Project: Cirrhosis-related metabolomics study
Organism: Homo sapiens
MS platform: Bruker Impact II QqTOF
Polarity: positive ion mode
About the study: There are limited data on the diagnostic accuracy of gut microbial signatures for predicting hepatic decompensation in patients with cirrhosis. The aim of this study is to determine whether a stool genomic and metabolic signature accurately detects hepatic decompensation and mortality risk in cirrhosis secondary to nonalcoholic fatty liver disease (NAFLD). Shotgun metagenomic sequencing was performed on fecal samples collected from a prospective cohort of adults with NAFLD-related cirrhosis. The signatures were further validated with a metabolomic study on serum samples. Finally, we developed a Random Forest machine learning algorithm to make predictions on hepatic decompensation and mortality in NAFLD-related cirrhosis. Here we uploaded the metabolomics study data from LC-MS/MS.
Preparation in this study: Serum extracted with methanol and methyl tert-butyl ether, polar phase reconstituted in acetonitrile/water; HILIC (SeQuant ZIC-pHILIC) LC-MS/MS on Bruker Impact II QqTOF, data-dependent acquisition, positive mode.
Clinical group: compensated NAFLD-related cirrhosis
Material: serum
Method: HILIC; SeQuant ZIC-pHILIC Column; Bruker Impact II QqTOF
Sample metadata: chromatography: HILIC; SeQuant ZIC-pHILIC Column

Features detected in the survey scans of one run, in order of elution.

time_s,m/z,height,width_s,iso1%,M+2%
1614,219.071,4.8e2,3,-,-
1615,161.030,5.2e2,7,-,-
1615,158.997,7.0e2,8,-,-
1615,201.061,8.1e2,34,-,-
1616,177.008,5.5e2,4,-,-
1617,116.987,4.7e2,3,-,-
1617,141.040,6.1e2,5,-,-
1618,73.065,5.6e2,4,-,-
1618,125.072,7.3e2,4,-,-
1619,221.087,1.2e3,26,-,-
1620,163.019,5.6e2,6,-,-
1621,132.103,6.2e2,8,-,-
1624,173.986,7.8e2,40,-,-
1624,172.990,6.8e2,20,-,-
1624,219.071,5.4e2,4,-,-
1626,163.019,5.3e2,4,-,-
1627,217.039,5.6e2,9,-,-
1627,311.201,1.0e3,16,-,-
1627,125.072,6.3e2,26,-,-
1629,221.087,9.5e2,5,-,-
1629,141.041,5.7e2,8,-,-
1631,329.210,5.2e2,3,-,-
1632,163.019,5.8e2,5,-,-
1632,73.065,5.0e2,8,-,-
1634,217.039,5.5e2,4,-,-
1634,177.006,4.4e2,4,-,-
1634,157.018,9.4e2,45,-,-
1636,159.051,1.0e3,11,-,-
1636,203.077,1.2e3,12,-,-
1636,104.993,9.2e2,18,-,-
1637,132.103,4.4e2,2,-,-
1637,72.081,4.1e2,4,-,-
1637,161.030,4.7e2,1,-,-
1638,315.234,7.2e2,5,-,-
1638,126.056,5.2e2,2,-,-
1638,158.998,4.6e2,3,-,-
1638,82.027,7.6e2,17,-,-
1639,141.040,6.6e2,10,-,-
1639,163.019,6.1e2,4,-,-
1639,128.071,5.5e2,8,-,-
1639,173.986,9.3e2,8,-,-
1641,172.991,4.7e2,5,-,-
1644,81.031,8.5e2,36,-,-
1644,109.102,8.1e2,65,-,-
1646,177.056,8.6e2,41,-,-
1646,169.086,5.3e2,9,-,-
1647,680.481,1.6e3,56,58,-
1647,251.182,7.2e2,10,-,-
1647,269.248,5.7e2,9,-,-
1647,229.179,4.6e2,3,-,-
1647,294.204,5.3e2,5,-,-
1647,171.103,4.3e2,10,-,-
1649,663.456,6.3e2,3,-,-
1649,128.072,4.5e2,4,-,-
1649,183.138,5.0e2,9,-,-
1650,221.117,7.3e2,4,-,-
1650,214.181,5.6e2,5,-,-
1651,327.007,7.2e2,18,-,-
1651,415.211,5.9e2,20,-,-
1651,222.147,4.9e2,8,-,-
1652,172.134,1.1e3,15,-,-
1652,159.051,6.1e2,9,-,-
1652,211.169,1.1e3,38,-,-
1652,95.086,5.2e2,3,-,-
1653,205.086,8.0e2,18,-,-
1654,111.117,5.8e2,3,-,-
1654,255.232,4.3e2,3,-,-
1656,294.207,5.7e2,8,-,-
1657,171.101,4.3e2,5,-,-
1657,91.054,7.1e2,21,-,-
1657,155.108,7.8e2,48,-,-
1657,244.191,6.5e2,25,-,-
1657,269.246,5.8e2,5,-,-
1657,226.181,5.7e2,5,-,-
1658,123.081,5.9e2,3,-,-
1658,143.055,4.8e2,4,-,-
1659,125.071,6.0e2,9,-,-
1660,251.183,6.3e2,11,-,-
1660,214.181,5.3e2,5,-,-
1660,311.198,5.2e2,5,-,-
1662,313.143,1.0e3,30,-,-
1663,255.232,7.3e2,9,-,-
1663,294.207,5.9e2,5,-,-
1664,272.969,5.9e2,19,-,-
1667,297.279,1.1e3,26,-,-
1667,329.005,7.4e2,26,-,-
1668,111.117,6.8e2,9,-,-
1668,222.147,5.1e2,6,-,-
1668,131.119,5.1e2,9,-,-
1669,311.200,6.0e2,10,-,-
1669,116.071,4.3e2,4,-,-
1670,251.182,7.3e2,12,-,-
1671,222.147,4.8e2,4,-,-
1672,329.008,6.2e2,4,-,-
1672,126.056,4.1e2,6,-,-
1672,297.279,9.0e2,17,-,-
1672,193.159,8.1e2,29,-,-
1672,269.248,7.0e2,25,-,-
1672,229.180,5.4e2,10,-,-
1673,277.179,6.2e2,11,-,-
1673,221.118,5.0e2,5,-,-
1675,149.024,1.3e3,54,-,-
1675,172.134,9.5e2,44,-,-
1676,132.103,3.7e2,5,-,-
1677,313.145,7.3e2,4,-,-
1677,125.071,5.1e2,6,-,-
1678,272.972,5.2e2,4,-,-
1678,226.181,6.1e2,18,-,-
1679,116.072,3.7e2,6,-,-
1679,663.455,5.9e2,21,-,-
1679,111.117,5.3e2,5,-,-
1680,415.211,8.1e2,20,-,-
1680,329.004,7.4e2,5,-,-
1681,313.140,6.5e2,3,-,-
1681,200.165,1.5e3,67,-,-
1682,311.200,6.4e2,4,-,-
1682,183.138,5.6e2,6,-,-
1683,171.102,3.6e2,4,-,-
1684,131.119,6.1e2,17,-,-
1685,277.179,5.6e2,5,-,-
1685,107.967,1.5e3,8,-,-
1685,132.103,6.0e2,5,-,-
1685,269.245,5.7e2,2,-,-
1685,663.458,5.3e2,3,-,-
1688,183.139,5.5e2,3,-,-
1688,244.192,4.8e2,4,-,-
1689,222.147,6.0e2,7,-,-
1689,681.488,8.5e2,19,-,-
1689,329.007,4.9e2,4,-,-
1689,432.239,4.1e2,4,-,-
1690,91.055,6.1e2,5,-,-
1690,663.453,6.5e2,18,-,-
1691,269.247,6.5e2,7,-,-
1691,155.108,7.3e2,16,-,-
1692,255.232,7.3e2,7,-,-
1692,251.182,6.9e2,7,-,-
1692,229.199,1.7e3,41,-,-
1692,211.170,1.3e3,8,-,-
1693,311.200,7.8e2,13,-,-
1693,132.102,4.7e2,3,-,-
1694,327.008,5.5e2,11,-,-
1694,313.144,1.0e3,11,-,-
1694,226.180,4.6e2,8,-,-
1694,111.118,3.9e2,10,-,-
1695,183.138,5.4e2,6,-,-
1696,329.005,5.0e2,3,-,-
1696,255.195,4.5e2,3,-,-
1697,72.081,4.8e2,4,-,-
1699,415.212,6.7e2,16,-,-
1699,91.054,5.3e2,5,-,-
1699,191.165,1.3e3,28,-,-
1699,125.072,5.9e2,10,-,-
1699,214.180,4.5e2,4,-,-
1700,269.249,5.4e2,5,-,-
1701,131.119,6.3e2,5,-,-
1701,244.191,7.6e2,9,-,-
1704,294.952,8.5e2,49,-,-
1704,177.057,5.2e2,7,-,-
1704,329.211,4.3e2,4,-,-
1706,115.112,8.3e2,34,-,-
1706,183.138,4.8e2,4,-,-
1706,432.240,5.4e2,14,-,-
1707,247.210,5.5e2,4,-,-
1708,246.206,2.0e3,30,-,-
1709,244.191,7.1e2,8,-,-
1709,111.117,4.1e2,5,-,-
1712,329.210,4.9e2,5,-,-
1712,359.317,4.7e2,4,-,-
1712,166.967,3.5e2,4,-,-
1713,315.231,1.4e3,47,-,-
1713,268.015,6.5e2,9,-,-
1714,311.201,1.5e3,12,-,-
1715,128.071,5.9e2,7,-,-
1715,297.279,1.0e3,18,-,-
1715,125.072,7.6e2,7,-,-
1717,628.375,7.6e2,3,-,-
1717,339.327,6.3e2,9,-,-
1717,122.082,4.4e2,5,-,-
1717,104.071,6.2e2,8,-,-
1717,663.446,5.1e2,4,-,-
1718,114.093,3.7e2,4,-,-
1720,211.169,5.8e2,8,-,-
1720,79.076,4.7e2,2,-,-
1720,116.071,7.6e2,22,-,-
1721,172.134,6.4e2,3,-,-
1722,297.242,7.0e2,15,-,-
1722,104.071,6.6e2,7,-,-
1722,255.195,5.6e2,6,-,-
1723,522.954,6.4e2,4,-,-
1723,268.014,6.2e2,5,-,-
1723,269.211,5.5e2,4,-,-
1723,122.082,4.8e2,5,-,-
1724,115.113,6.1e2,5,-,-
1725,126.055,7.0e2,7,-,-
1725,297.281,8.3e2,3,-,-
1726,681.484,9.1e2,43,-,-
1727,90.055,6.5e2,25,-,-
1728,107.967,5.7e2,14,-,-
1730,146.082,4.6e2,6,-,-
1731,255.232,7.4e2,32,-,-
1731,409.918,3.9e2,3,-,-
1731,758.570,7.6e2,28,-,-
1731,628.378,4.6e2,6,-,-
1732,496.342,7.2e2,28,-,-
1732,268.014,5.8e2,7,-,-
1732,211.170,5.0e2,13,-,-
1732,269.247,9.9e2,25,-,-
1734,269.210,6.1e2,4,-,-
1734,283.227,5.2e2,10,-,-
1734,200.166,4.7e2,9,-,-
1735,164.971,1.5e3,15,-,-
1735,387.938,6.8e2,4,-,-
1735,241.181,4.4e2,4,-,-
1735,272.970,1.7e3,24,-,-
1736,166.967,6.8e2,8,-,-
1736,297.243,5.9e2,11,-,-
1736,473.958,1.4e3,24,-,-
1736,387.941,8.5e2,16,-,-
1737,104.071,5.2e2,3,-,-
1737,130.087,4.5e2,3,-,-
1738,186.954,5.9e2,12,-,-
1738,122.082,5.4e2,21,-,-
1739,311.200,1.0e3,49,-,-
1739,268.014,5.9e2,6,-,-
1740,328.287,4.3e2,4,-,-
1740,72.081,9.7e2,23,-,-
1740,339.327,7.9e2,30,-,-
1741,79.075,9.0e2,55,-,-
1742,297.279,1.1e3,21,-,-
1742,90.055,9.3e2,11,-,-
1742,229.199,7.0e2,23,-,-
1743,283.263,1.2e3,39,-,-
1744,126.056,5.4e2,5,-,-
1744,172.134,4.4e2,2,-,-
1744,283.226,7.8e2,10,-,-
1746,758.570,6.7e2,10,-,-
1746,663.454,5.5e2,5,-,-
1748,241.217,5.7e2,14,-,-
1748,297.242,7.3e2,15,-,-
1749,144.103,4.9e2,4,-,-
1750,496.337,4.5e2,7,-,-
1750,255.195,6.7e2,33,-,-
1751,628.376,4.4e2,5,-,-
1752,136.062,5.9e2,5,-,-
1752,104.071,5.6e2,6,-,-
1753,255.232,7.9e2,46,-,-
1754,114.092,6.0e2,5,-,-
1754,544.931,3.9e2,5,-,-
1755,90.055,6.5e2,4,-,-
1756,241.180,4.9e2,4,-,-
1756,103.112,9.1e2,69,-,-
1757,297.242,9.0e2,7,-,-
1757,126.055,5.3e2,12,-,-
1757,149.024,8.5e2,5,-,-
1757,283.227,6.7e2,16,-,-
1759,496.343,4.9e2,5,-,-
1759,244.191,4.5e2,4,-,-
1759,111.056,5.8e2,6,-,-
1759,128.072,4.1e2,4,-,-
1760,663.453,6.3e2,22,-,-
1760,205.085,5.2e2,12,-,-
1761,211.170,6.9e2,5,-,-
1761,241.217,5.2e2,22,-,-
1763,311.259,4.5e2,2,-,-
1764,680.482,1.7e3,63,-,-
1764,200.164,4.1e2,4,-,-
1766,339.330,6.2e2,4,-,-
1767,268.015,5.8e2,21,-,-
1767,368.067,5.3e2,10,-,-
1768,121.123,8.5e2,40,-,-
1768,199.098,5.9e2,8,-,-
1768,328.287,3.8e2,3,-,-
1770,229.199,4.8e2,9,-,-
1770,758.572,6.8e2,25,-,-
1771,146.082,4.7e2,8,-,-
1772,294.952,1.0e3,63,-,-
1772,211.169,6.5e2,11,-,-
1772,300.253,5.9e2,8,-,-
1772,200.165,6.6e2,11,-,-
1772,416.217,6.5e2,3,-,-
1773,151.097,5.7e2,9,-,-
1774,195.124,6.6e2,13,-,-
1774,269.211,7.6e2,65,-,-
1774,325.273,5.8e2,9,-,-
1775,328.286,6.4e2,7,-,-
1777,681.484,9.5e2,40,-,-
1778,109.102,5.0e2,4,-,-
1779,420.333,4.4e2,5,-,-
1779,628.372,5.0e2,5,-,-
1781,283.263,1.2e3,144,-,-
1781,229.200,5.4e2,11,-,-
1781,328.323,4.9e2,6,-,-
1781,496.341,3.8e2,5,-,-
1781,522.951,9.6e2,88,-,-
1782,311.259,6.1e2,11,-,-
1784,195.123,5.1e2,7,-,-
1784,241.178,4.9e2,7,-,-
1784,331.282,3.9e2,7,-,-
1785,200.166,4.9e2,2,-,-
1785,272.970,2.2e3,96,-,-
1785,314.270,6.7e2,43,-,-
1785,117.103,6.3e2,4,-,-
1786,79.075,8.4e2,27,-,-
1786,286.237,5.5e2,9,-,-
1787,339.329,5.6e2,9,-,-
1787,130.087,5.3e2,5,-,-
1787,268.014,6.0e2,14,-,-
1787,91.054,4.4e2,5,-,-
1788,681.490,8.8e2,8,-,-
1788,328.321,3.7e2,4,-,-
1788,433.241,5.1e2,6,-,-
1788,84.081,4.5e2,7,-,-
1789,227.165,5.3e2,10,-,-
1789,211.168,5.2e2,5,-,-
1789,368.069,4.6e2,4,-,-
1789,255.231,1.1e3,2,-,-
1789,155.108,6.1e2,6,-,-
1791,205.087,6.2e2,11,-,-
1792,199.135,4.4e2,6,-,-
1792,311.201,9.8e2,25,-,-
1792,244.192,5.1e2,7,-,-
1796,136.063,6.2e2,9,-,-
1796,416.213,5.6e2,7,-,-
1796,286.238,5.6e2,18,-,-
1796,433.241,4.8e2,4,-,-
1797,311.294,1.5e3,144,-,-
1798,241.214,6.7e2,12,-,-
1798,325.274,5.4e2,19,-,-
1799,339.329,8.0e2,27,-,-
1799,229.199,6.2e2,24,-,-
1799,91.055,6.5e2,15,-,-
1801,130.087,6.5e2,7,-,-
1801,171.102,5.0e2,6,-,-
1801,144.103,4.3e2,3,-,-
1801,283.226,8.0e2,65,-,-
1802,420.335,4.6e2,5,-,-
1802,212.094,4.4e2,5,-,-
1802,241.181,7.3e2,24,-,-
1804,213.148,5.2e2,16,-,-
1804,227.200,4.9e2,7,-,-
1804,368.067,5.0e2,9,-,-
1805,328.320,5.5e2,4,-,-
1805,107.967,5.5e2,4,-,-
1806,227.166,4.3e2,4,-,-
1806,126.056,4.1e2,5,-,-
1806,211.170,7.0e2,19,-,-
1806,496.340,5.5e2,31,-,-
1806,171.102,5.4e2,5,-,-
1807,325.310,1.3e3,59,-,-
1807,255.233,7.5e2,31,-,-
1808,255.196,7.7e2,80,-,-
1808,163.133,5.4e2,4,-,-
1808,331.283,5.3e2,8,-,-
1808,359.316,4.0e2,4,-,-
1808,199.097,4.7e2,14,-,-
1809,420.330,7.0e2,16,-,-
1810,311.258,6.0e2,13,-,-
1810,328.284,5.7e2,7,-,-
1810,216.123,4.0e2,6,-,-
1811,205.086,6.8e2,25,-,-
1811,121.123,4.8e2,9,-,-
1812,391.284,4.2e2,5,-,-
1813,91.055,7.7e2,11,-,-
1813,314.270,7.4e2,16,-,-
1813,227.164,5.7e2,11,-,-
1814,172.134,7.6e2,35,-,-
1815,136.063,5.6e2,8,-,-
1815,382.084,4.7e2,5,-,-
1817,331.286,6.3e2,9,-,-
1817,241.216,6.2e2,17,-,-
1817,126.056,5.9e2,29,-,-
1817,229.200,7.1e2,21,-,-
1818,340.035,4.6e2,8,-,-
1819,191.165,2.1e3,79,-,-
1819,325.310,1.0e3,75,-,-
1819,216.124,5.1e2,9,-,-
1820,200.166,7.5e2,34,-,-
1822,211.170,6.8e2,25,-,-
1822,328.285,5.5e2,21,-,-
1824,758.564,4.4e2,10,-,-
1824,155.107,5.7e2,11,-,-
1824,227.165,4.1e2,10,-,-
1825,339.344,5.2e2,4,-,-
1825,199.097,3.6e2,5,-,-
1826,286.237,6.6e2,8,-,-
1827,102.128,5.0e2,9,-,-
1827,255.230,5.4e2,3,-,-
1828,311.258,6.8e2,26,-,-
1828,433.241,5.5e2,11,-,-
1828,297.279,1.7e3,135,-,-
1830,265.003,1.8e3,87,-,-
1830,420.331,7.1e2,24,-,-
1832,339.326,6.5e2,18,-,-
1832,309.279,3.8e2,7,-,-
1832,269.211,1.0e3,53,-,-
1832,340.035,6.5e2,7,-,-
1832,144.103,5.6e2,10,-,-
1832,171.102,5.4e2,15,-,-
1832,119.088,5.0e2,18,-,-
1832,353.341,4.3e2,6,-,-
